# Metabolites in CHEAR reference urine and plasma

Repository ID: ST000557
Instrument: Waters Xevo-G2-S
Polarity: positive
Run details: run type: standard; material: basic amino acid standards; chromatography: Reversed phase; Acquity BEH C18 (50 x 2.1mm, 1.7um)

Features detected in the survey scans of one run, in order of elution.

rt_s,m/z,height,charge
192,118.090,6.6e2,-
192,172.111,5.1e2,-
192,311.987,4.7e2,-
192,104.106,3.7e2,-
192,122.553,3.2e2,-
192,200.120,2.9e2,-
192,631.056,1.7e2,-
193,279.080,7.6e2,-
193,582.103,4.7e2,-
193,291.034,4.4e2,-
193,390.076,3.3e2,-
193,184.032,3.2e2,-
193,236.067,3.0e2,-
193,111.022,2.9e2,-
193,144.985,2.5e2,-
194,259.030,1.0e3,-
194,144.000,8.4e2,-
194,236.032,6.6e2,-
194,523.082,5.0e2,-
194,399.029,3.8e2,-
194,582.081,3.0e2,-
195,253.086,1.1e3,-
195,157.090,5.0e2,-
195,413.074,4.7e2,-
195,314.008,3.1e2,-
196,525.085,4.9e2,-
196,501.148,3.5e2,-
196,255.933,2.8e2,-
196,776.157,2.6e2,-
196,115.056,2.4e2,-
196,90.531,2.1e2,-
197,168.081,3.0e2,-
197,172.952,3.0e2,-
197,195.555,2.9e2,-
197,420.143,2.2e2,-
197,547.058,2.0e2,-
198,160.083,5.6e2,-
198,501.133,5.4e2,-
199,291.028,5.3e2,-
199,297.034,4.4e2,-
